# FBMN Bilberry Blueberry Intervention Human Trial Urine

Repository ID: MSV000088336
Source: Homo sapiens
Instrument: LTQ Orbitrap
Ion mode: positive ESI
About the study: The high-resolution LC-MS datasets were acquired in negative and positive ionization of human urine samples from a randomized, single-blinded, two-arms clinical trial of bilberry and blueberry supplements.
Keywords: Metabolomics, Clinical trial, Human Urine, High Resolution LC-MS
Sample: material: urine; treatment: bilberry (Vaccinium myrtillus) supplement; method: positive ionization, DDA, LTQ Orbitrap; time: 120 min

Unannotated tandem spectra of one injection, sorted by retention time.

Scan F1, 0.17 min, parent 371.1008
pk 355.0694 999; pk 352.8760 167; pk 342.8473 190; pk 341.0085 112; pk 340.9447 419; pk 325.9915 101; pk 325.7620 99; pk 270.1689 168; pk 200.0320 144; pk 199.2117 106; pk 197.2018 149; pk 197.1533 114; pk 197.0847 157; pk 197.0423 94; pk 197.0019 142; pk 167.9976 99; pk 132.0007 121; pk 131.9527 87; pk 131.9239 116; pk 131.8806 98; pk 120.0761 115; pk 94.8750 95

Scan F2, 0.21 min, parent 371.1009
pk 355.0694 999; pk 352.9025 111; pk 342.8770 155; pk 341.0417 104; pk 340.9402 466; pk 340.8897 119; pk 270.1909 197; pk 200.0322 197; pk 197.2024 161; pk 197.1505 100; pk 197.0884 132; pk 197.0639 102; pk 197.0022 118; pk 196.9846 120; pk 132.0009 106; pk 131.9726 102; pk 131.9512 118; pk 131.9426 118; pk 131.9073 102; pk 131.8858 146; pk 120.0854 133; pk 94.8817 129

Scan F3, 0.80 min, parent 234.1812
pk 218.1578 124; pk 217.1533 128; pk 216.9985 153; pk 216.9498 633; pk 200.0337 155; pk 198.9397 999; pk 197.2107 149; pk 197.0548 156; pk 179.1058 230; pk 131.9244 124; pk 131.9141 120; pk 71.0102 133; pk 70.9998 101; pk 70.9732 215; pk 70.9625 147; pk 70.9591 154; pk 70.9496 295; pk 70.9401 217; pk 70.9333 196; pk 70.9283 101; pk 70.9218 138; pk 70.9167 120

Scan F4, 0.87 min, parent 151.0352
pk 131.8499 50; pk 130.0167 176; pk 120.0850 49; pk 112.0061 999; pk 94.8820 43; pk 70.9991 45; pk 70.9907 52; pk 70.9820 63; pk 70.9732 64; pk 70.9650 44; pk 70.9595 61; pk 70.9548 55; pk 70.9425 80; pk 70.9319 72; pk 70.9281 64; pk 70.9237 58; pk 70.9208 84; pk 70.9114 112; pk 70.8937 82; pk 70.8897 44

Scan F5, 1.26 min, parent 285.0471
pk 270.1494 206; pk 200.0302 145; pk 197.1550 111; pk 197.1169 116; pk 197.0887 117; pk 197.0402 146; pk 177.0671 999; pk 131.9546 112; pk 131.9116 161; pk 120.0671 144; pk 94.8683 111; pk 71.0196 111; pk 70.9989 127; pk 70.9812 138; pk 70.9712 123; pk 70.9636 161; pk 70.9532 122; pk 70.9476 221; pk 70.9392 164; pk 70.9291 110; pk 70.9242 199; pk 70.9205 253

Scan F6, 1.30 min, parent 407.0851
pk 389.1545 90; pk 389.0174 213; pk 352.8694 78; pk 342.8654 87; pk 341.0543 64; pk 340.9498 307; pk 325.9802 59; pk 231.0839 999; pk 215.0160 298; pk 203.1026 75; pk 200.0313 110; pk 197.1794 101; pk 197.1178 91; pk 197.0846 79; pk 197.0547 76; pk 197.0129 68; pk 132.0359 73; pk 131.9912 71; pk 131.9662 80; pk 131.9369 79; pk 131.9230 78; pk 131.8887 79

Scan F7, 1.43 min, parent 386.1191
pk 352.8696 102; pk 342.8612 99; pk 340.9652 246; pk 326.0866 999; pk 270.1670 108; pk 226.7630 57; pk 210.1122 191; pk 210.0759 45; pk 200.0300 83; pk 199.2108 54; pk 197.1709 53; pk 197.0885 61; pk 197.0568 74; pk 197.0124 69; pk 196.9799 98; pk 142.8984 53; pk 131.9408 50; pk 131.9349 61; pk 131.8875 57; pk 131.8656 65; pk 131.8504 57; pk 120.0742 91

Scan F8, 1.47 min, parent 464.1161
pk 418.0737 999; pk 409.3456 114; pk 352.9555 152; pk 348.9413 97; pk 342.8765 153; pk 341.0665 114; pk 340.9641 499; pk 325.9911 92; pk 270.2338 194; pk 200.0324 164; pk 199.2126 118; pk 197.1864 179; pk 197.0870 219; pk 132.0489 94; pk 132.0379 104; pk 132.0060 136; pk 131.9946 126; pk 131.9704 94; pk 131.9521 109; pk 131.9381 164; pk 131.8939 147; pk 120.1044 152

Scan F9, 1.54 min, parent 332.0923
pk 325.7680 93; pk 314.0802 999; pk 270.1989 81; pk 270.1510 91; pk 200.0355 143; pk 199.2131 117; pk 197.2475 84; pk 197.1648 157; pk 197.1235 116; pk 197.1064 95; pk 197.0790 95; pk 197.0412 147; pk 197.0013 129; pk 196.9856 94; pk 191.0704 113; pk 191.0540 117; pk 190.9912 590; pk 190.9209 118; pk 131.9959 80; pk 131.9592 141; pk 131.9242 120; pk 131.8831 109

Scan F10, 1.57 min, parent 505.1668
pk 474.9392 91; pk 466.6807 164; pk 409.2392 87; pk 352.8639 92; pk 342.8700 132; pk 340.9466 356; pk 285.0829 999; pk 270.1628 131; pk 221.0919 140; pk 200.0322 150; pk 199.2102 93; pk 197.2263 87; pk 197.2076 81; pk 197.1423 81; pk 197.1099 108; pk 197.0650 89; pk 197.0271 97; pk 153.0406 349; pk 132.0168 86; pk 131.9706 99; pk 131.9545 86; pk 131.9291 112

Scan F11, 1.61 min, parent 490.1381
pk 474.9356 70; pk 466.6742 94; pk 369.1174 999; pk 342.8637 58; pk 340.9512 185; pk 340.9065 40; pk 270.1915 44; pk 200.0322 70; pk 197.2540 41; pk 197.2340 62; pk 197.1369 81; pk 197.0956 47; pk 197.0704 41; pk 197.0521 53; pk 177.0545 530; pk 132.0248 43; pk 132.0072 43; pk 131.9738 61; pk 131.9480 48; pk 131.9309 52

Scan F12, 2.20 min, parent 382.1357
pk 352.8889 68; pk 342.8677 60; pk 340.9648 189; pk 326.0395 52; pk 270.1771 74; pk 200.0324 63; pk 199.2127 43; pk 197.2319 64; pk 197.1492 67; pk 136.0615 999; pk 132.0730 56; pk 131.9909 42; pk 120.0791 58

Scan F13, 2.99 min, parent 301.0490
pk 284.0218 999; pk 270.2025 186; pk 200.0310 165; pk 197.2234 161; pk 197.1634 148; pk 197.1026 129; pk 197.0847 158; pk 197.0616 134; pk 132.0085 123; pk 120.0908 120; pk 94.8867 123; pk 71.0396 164; pk 71.0346 135; pk 71.0222 168; pk 71.0173 118; pk 70.9909 172; pk 70.9723 298; pk 70.9655 162; pk 70.9590 156; pk 70.9551 129; pk 70.9488 231; pk 70.9332 128

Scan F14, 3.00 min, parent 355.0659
pk 352.8582 130; pk 342.8723 137; pk 340.9755 337; pk 337.0797 86; pk 309.0837 89; pk 291.0732 108; pk 285.0094 708; pk 270.1584 139; pk 266.9984 287; pk 200.0321 124; pk 199.2090 86; pk 197.2183 90; pk 197.1788 114; pk 197.1583 93; pk 197.0970 124; pk 197.0667 999; pk 197.0394 84; pk 131.9946 82; pk 131.9630 94; pk 131.9492 83; pk 120.0709 101; pk 94.8708 91

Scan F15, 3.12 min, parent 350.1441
pk 342.8636 150; pk 340.9510 529; pk 305.0865 999; pk 270.1577 219; pk 200.0324 196; pk 199.2097 98; pk 197.2425 112; pk 197.1600 162; pk 197.1382 109; pk 197.1170 115; pk 197.0891 108; pk 197.0403 173; pk 197.0047 135; pk 168.0032 92; pk 156.8260 90; pk 132.0124 110; pk 131.9653 126; pk 131.9528 99; pk 131.9113 153; pk 131.8673 104; pk 120.0708 151; pk 94.8707 138

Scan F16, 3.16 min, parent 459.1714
pk 441.1634 151; pk 409.2656 83; pk 352.8895 116; pk 342.8732 88; pk 340.9410 315; pk 340.8928 77; pk 326.1342 999; pk 325.8023 78; pk 283.0748 189; pk 270.1811 136; pk 200.0318 120; pk 197.2419 100; pk 197.1615 110; pk 197.0914 380; pk 197.0619 72; pk 197.0305 90; pk 197.0009 85; pk 131.9654 101; pk 131.9505 84; pk 131.9187 87; pk 131.8755 92; pk 120.0796 79

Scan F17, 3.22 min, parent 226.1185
pk 208.0957 160; pk 200.0319 182; pk 197.1091 131; pk 197.0279 129; pk 196.9958 140; pk 196.9509 134; pk 184.1079 999; pk 131.9231 136; pk 120.0825 182; pk 94.8801 137; pk 71.0021 135; pk 70.9850 155; pk 70.9625 138; pk 70.9581 146; pk 70.9516 197; pk 70.9457 237; pk 70.9325 172; pk 70.9256 161; pk 70.9155 227; pk 70.9133 203; pk 70.9071 186; pk 70.8970 141

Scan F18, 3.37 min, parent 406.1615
pk 352.8974 116; pk 342.8816 158; pk 340.9386 390; pk 270.1865 181; pk 230.1284 999; pk 230.0218 111; pk 200.0322 160; pk 197.2297 110; pk 197.1493 125; pk 197.0883 125; pk 197.0309 139; pk 196.9941 91; pk 196.9726 83; pk 196.9507 93; pk 172.9190 82; pk 131.9755 82; pk 131.9621 110; pk 131.9377 77; pk 131.9044 133; pk 131.8772 96; pk 131.8633 85; pk 120.0838 100

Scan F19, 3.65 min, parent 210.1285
pk 193.1016 481; pk 192.0954 999; pk 191.0891 262

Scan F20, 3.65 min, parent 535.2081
pk 210.1283 999; pk 193.1017 119; pk 192.0954 243; pk 191.0891 67

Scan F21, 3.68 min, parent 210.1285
pk 193.1017 478; pk 192.0955 999; pk 191.0892 256

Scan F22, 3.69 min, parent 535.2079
pk 210.1283 999; pk 193.1016 127; pk 192.0954 250; pk 191.0891 70

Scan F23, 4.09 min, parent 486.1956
pk 480.2633 89; pk 474.9258 101; pk 466.6643 206; pk 409.2160 114; pk 352.8428 171; pk 342.8531 135; pk 341.0734 102; pk 340.9639 408; pk 340.9082 95; pk 310.1647 999; pk 270.1472 178; pk 200.0299 159; pk 199.2119 88; pk 197.2341 116; pk 197.1552 125; pk 197.0370 113; pk 196.9979 105; pk 196.9565 134; pk 131.9690 104; pk 131.9183 98; pk 131.8935 90; pk 120.0663 156

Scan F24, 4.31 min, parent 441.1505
pk 423.1396 999; pk 342.8751 125; pk 340.9724 390; pk 325.8820 80; pk 325.7760 83; pk 265.1511 75; pk 265.1031 96; pk 200.0302 132; pk 197.2201 104; pk 197.1386 130; pk 197.0990 113; pk 197.0799 111; pk 197.0539 78; pk 197.0274 74; pk 196.9999 152; pk 168.0092 94; pk 132.0081 80; pk 131.9331 81; pk 131.8988 114; pk 131.8869 81; pk 131.8741 101; pk 120.1467 83

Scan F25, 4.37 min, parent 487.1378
pk 474.9156 89; pk 466.6918 164; pk 352.8540 81; pk 348.9214 100; pk 342.8784 111; pk 340.9392 378; pk 325.7431 83; pk 311.0693 999; pk 270.1607 97; pk 200.0293 129; pk 197.1835 147; pk 197.1528 104; pk 197.0901 79; pk 197.0582 116; pk 197.0453 124; pk 197.0251 82; pk 196.9851 113; pk 132.0320 85; pk 131.9887 89; pk 131.9479 83; pk 131.9341 84; pk 131.8685 140

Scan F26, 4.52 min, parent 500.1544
pk 480.3297 67; pk 475.0178 75; pk 466.6741 140; pk 409.2769 76; pk 352.8992 91; pk 342.8659 93; pk 340.9677 270; pk 340.9111 57; pk 324.1227 999; pk 270.1893 105; pk 200.0299 103; pk 199.2097 72; pk 197.1968 80; pk 197.1488 57; pk 197.0956 86; pk 197.0352 59; pk 197.0148 88; pk 172.9217 52; pk 132.0094 60; pk 131.9816 53; pk 131.9466 78; pk 131.9018 78

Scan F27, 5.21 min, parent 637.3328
pk 591.3269 484; pk 573.3149 88; pk 571.6009 42; pk 508.2531 49; pk 461.3004 75; pk 443.2895 999; pk 397.2845 320; pk 379.2726 55; pk 340.9459 72; pk 314.2112 42

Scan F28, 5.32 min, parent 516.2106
pk 474.9220 80; pk 468.2044 999; pk 466.6772 154; pk 450.1909 88; pk 409.2623 72; pk 352.8849 111; pk 347.1852 118; pk 342.8642 87; pk 340.9625 293; pk 340.1271 116; pk 270.1777 124; pk 200.0338 119; pk 199.2105 85; pk 197.1611 85; pk 197.0968 88; pk 197.0246 79; pk 131.9786 73; pk 131.9679 72; pk 131.9569 74; pk 131.9435 72; pk 131.9132 103; pk 131.8926 79

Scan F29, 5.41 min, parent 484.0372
pk 480.2867 57; pk 474.9274 58; pk 466.6971 104; pk 409.2396 82; pk 404.0788 999; pk 352.8662 74; pk 342.8815 70; pk 340.9846 232; pk 340.9377 61; pk 324.1219 227; pk 308.1484 193; pk 270.1607 79; pk 200.0334 97; pk 199.2078 63; pk 197.1937 76; pk 197.1267 67; pk 197.1193 65; pk 197.0773 58; pk 197.0583 61; pk 197.0401 73; pk 131.9151 56; pk 120.0721 92

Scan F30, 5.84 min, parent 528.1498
pk 474.9637 57; pk 466.6789 80; pk 409.2757 54; pk 352.8985 57; pk 352.1176 999; pk 348.9464 41; pk 342.8693 67; pk 340.9757 202; pk 270.1887 64; pk 200.0346 59; pk 199.2103 51; pk 197.2277 63; pk 197.1473 62; pk 197.0992 60; pk 197.0462 56; pk 196.9595 53

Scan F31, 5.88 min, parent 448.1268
pk 409.2274 105; pk 368.1702 999; pk 352.8497 155; pk 342.8657 98; pk 340.9605 408; pk 325.7148 83; pk 272.0898 71; pk 270.1535 135; pk 200.0316 140; pk 199.2083 105; pk 197.2258 87; pk 197.1780 74; pk 197.1440 84; pk 197.0518 135; pk 197.0237 70; pk 196.9758 90; pk 131.9682 97; pk 131.9173 80; pk 131.9114 86; pk 131.8987 71; pk 131.8696 77; pk 120.0689 108

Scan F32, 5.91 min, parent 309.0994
pk 306.0763 113; pk 295.0803 69; pk 294.0756 999; pk 281.1032 92; pk 280.0965 201; pk 131.9643 46

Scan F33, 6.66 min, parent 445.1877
pk 429.0880 415; pk 365.2318 999; pk 352.8782 66; pk 348.9248 75; pk 342.8829 125; pk 341.0094 68; pk 340.9374 366; pk 270.1454 69; pk 200.0318 105; pk 197.2015 86; pk 197.1909 86; pk 197.1573 84; pk 197.1281 97; pk 197.0988 139; pk 197.0684 88; pk 197.0433 115; pk 197.0202 66; pk 168.0129 67; pk 131.9492 104; pk 131.9291 90; pk 131.9051 82; pk 120.0731 74

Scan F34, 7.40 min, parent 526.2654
pk 480.2662 53; pk 466.6831 120; pk 409.2240 61; pk 352.8520 68; pk 350.2322 999; pk 342.8684 78; pk 340.9425 237; pk 332.2297 89; pk 314.2187 61; pk 270.1487 62; pk 200.0273 94; pk 199.2127 48; pk 197.2155 60; pk 197.1926 53; pk 197.1256 67; pk 197.0965 60; pk 197.0136 65; pk 132.0078 59; pk 131.9798 60; pk 131.9423 53; pk 131.9182 68; pk 131.8987 70

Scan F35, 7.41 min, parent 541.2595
pk 525.2797 624; pk 507.2696 890; pk 480.3049 90; pk 466.6932 178; pk 465.2471 513; pk 447.2362 435; pk 429.2260 999; pk 409.2586 106; pk 367.2554 123; pk 352.8822 101; pk 349.2485 288; pk 342.8806 136; pk 340.9414 379; pk 271.2054 407; pk 270.1755 140; pk 253.1931 116; pk 200.0274 133; pk 197.1661 99; pk 197.0935 99; pk 197.0665 122; pk 197.0331 116; pk 197.0124 98

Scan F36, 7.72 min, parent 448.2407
pk 430.2943 984; pk 413.1799 539; pk 412.2836 999; pk 409.2730 122; pk 352.8932 153; pk 342.8932 170; pk 340.9903 290; pk 340.9680 251; pk 337.2523 132; pk 270.1852 198; pk 237.1477 402; pk 199.2085 103; pk 197.1753 144; pk 197.1327 125; pk 197.0849 93; pk 197.0509 146; pk 197.0145 103; pk 131.9749 116; pk 131.9640 101; pk 131.9199 127; pk 131.8906 92; pk 120.0829 96

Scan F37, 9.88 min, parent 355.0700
pk 352.8851 142; pk 342.8637 107; pk 341.0764 93; pk 341.0309 355; pk 340.9870 112; pk 326.0808 96; pk 285.0095 999; pk 270.1759 133; pk 268.9777 139; pk 266.9993 491; pk 200.0262 165; pk 199.2054 124; pk 197.2467 150; pk 197.2318 70; pk 197.1709 148; pk 142.9048 94; pk 132.1060 74; pk 132.0917 73; pk 132.0430 135; pk 132.0008 130; pk 120.0792 123; pk 94.8772 106

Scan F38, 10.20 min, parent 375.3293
pk 352.8740 80; pk 348.9413 50; pk 342.8632 68; pk 341.0099 215; pk 340.9067 47; pk 325.9209 42; pk 313.2371 999; pk 270.1709 83; pk 211.2056 249; pk 200.0298 75; pk 199.2109 47; pk 197.2238 52; pk 197.2034 66; pk 197.1025 82; pk 197.0224 60; pk 142.9000 42; pk 132.0153 68; pk 131.9510 55; pk 131.9276 55; pk 131.9077 56; pk 120.0758 59; pk 94.8753 45

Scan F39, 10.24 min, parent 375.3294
pk 352.9905 47; pk 352.8812 53; pk 342.8642 92; pk 341.0590 53; pk 341.0085 241; pk 340.9066 43; pk 325.8730 46; pk 313.2371 999; pk 270.1791 55; pk 211.2052 257; pk 200.0293 97; pk 199.2064 58; pk 197.2134 50; pk 197.1607 49; pk 197.1374 45; pk 197.1207 48; pk 197.0620 59; pk 197.0426 64; pk 132.0461 49; pk 132.0160 48; pk 131.9917 64; pk 131.9144 52

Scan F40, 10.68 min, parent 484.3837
pk 480.3055 71; pk 474.9464 70; pk 467.3564 999; pk 466.6679 212; pk 342.8586 125; pk 341.0563 361; pk 341.0108 99; pk 280.8771 74; pk 270.2375 73; pk 200.0306 146; pk 199.2119 88; pk 197.2197 121; pk 197.1940 82; pk 197.1445 95; pk 197.1262 96; pk 197.1008 99; pk 197.0270 105; pk 197.0019 73; pk 132.0119 84; pk 131.9978 87; pk 131.9617 90; pk 131.8954 105

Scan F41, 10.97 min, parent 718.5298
pk 701.5038 999; pk 683.8593 79; pk 672.0155 249; pk 571.6778 112; pk 571.5298 88; pk 547.3406 72; pk 474.9059 87; pk 466.6774 173; pk 352.8486 67; pk 342.8665 105; pk 341.0252 359; pk 340.9755 95; pk 326.0895 66; pk 326.0134 64; pk 325.9050 64; pk 287.2582 92; pk 200.0314 125; pk 197.2424 75; pk 197.2159 103; pk 197.1533 118; pk 197.0970 97; pk 197.0607 126

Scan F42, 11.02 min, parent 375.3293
pk 352.8521 135; pk 348.9189 89; pk 342.8613 112; pk 341.0582 116; pk 341.0186 382; pk 313.2367 999; pk 270.1527 129; pk 211.2058 136; pk 200.0287 122; pk 197.2403 87; pk 197.1956 107; pk 197.1573 117; pk 197.1274 128; pk 197.0813 122; pk 197.0434 109; pk 132.0372 79; pk 132.0007 86; pk 131.9808 104; pk 131.9371 115; pk 131.9220 112; pk 120.0688 116; pk 94.8689 92

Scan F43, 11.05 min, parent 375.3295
pk 352.8579 144; pk 348.9023 75; pk 342.8654 150; pk 341.0937 76; pk 341.0484 384; pk 325.8596 93; pk 313.2373 999; pk 270.1580 163; pk 211.2052 244; pk 200.0279 172; pk 199.2114 93; pk 197.2365 128; pk 197.1972 77; pk 197.1381 150; pk 197.0794 87; pk 197.0647 141; pk 132.0257 71; pk 131.9731 104; pk 131.9562 100; pk 131.9328 129; pk 120.0705 150; pk 94.8707 116

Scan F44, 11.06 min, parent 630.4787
pk 613.4511 999; pk 571.5166 292; pk 480.2272 109; pk 474.8778 136; pk 466.6818 241; pk 459.2802 131; pk 409.1937 150; pk 352.8273 130; pk 348.8918 87; pk 342.8688 152; pk 341.0391 439; pk 340.9276 90; pk 287.2578 108; pk 270.1306 200; pk 200.0291 181; pk 199.2152 94; pk 197.2349 172; pk 197.1984 107; pk 197.1751 128; pk 197.1149 91; pk 197.0985 97; pk 197.0771 104

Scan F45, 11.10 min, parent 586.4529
pk 571.8151 74; pk 571.6547 222; pk 569.4255 999; pk 480.3384 83; pk 480.2945 84; pk 474.9279 111; pk 466.6715 177; pk 409.3127 74; pk 352.9219 106; pk 352.8398 101; pk 342.8627 144; pk 341.1530 75; pk 341.0469 546; pk 340.9946 103; pk 270.2025 80; pk 250.0920 77; pk 200.0287 178; pk 197.2150 159; pk 197.1902 116; pk 197.1774 115; pk 197.1387 90; pk 197.1240 155

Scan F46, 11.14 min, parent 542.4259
pk 525.3983 999; pk 480.2964 84; pk 474.9381 123; pk 466.6700 188; pk 409.2424 111; pk 371.2264 65; pk 352.8719 141; pk 342.8579 143; pk 341.0580 439; pk 325.8391 94; pk 270.1676 151; pk 200.0290 128; pk 199.2115 65; pk 197.2096 98; pk 197.1784 141; pk 197.1139 99; pk 197.0954 84; pk 197.0473 102; pk 197.0317 106; pk 172.9093 86; pk 167.9999 66; pk 142.8995 66

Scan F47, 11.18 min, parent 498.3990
pk 481.3736 999; pk 480.3045 93; pk 474.9217 104; pk 466.6670 192; pk 409.2534 99; pk 352.8799 131; pk 342.8584 123; pk 341.1024 107; pk 341.0630 411; pk 325.9448 99; pk 270.1746 191; pk 200.0282 137; pk 199.2153 87; pk 197.2531 100; pk 197.1720 95; pk 197.1271 116; pk 197.1016 127; pk 197.0517 144; pk 131.9728 114; pk 131.9626 100; pk 131.9178 134; pk 131.8938 92

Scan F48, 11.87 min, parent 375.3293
pk 352.8730 186; pk 342.8804 183; pk 341.0552 522; pk 325.8776 106; pk 313.2375 999; pk 270.1696 163; pk 211.2044 174; pk 200.0267 189; pk 199.2120 116; pk 197.2110 143; pk 197.1295 154; pk 197.1058 149; pk 197.0796 135; pk 197.0610 104; pk 197.0036 162; pk 196.9657 119; pk 196.9512 129; pk 131.9451 171; pk 131.8966 107; pk 131.8596 101; pk 120.0758 173; pk 94.8748 140
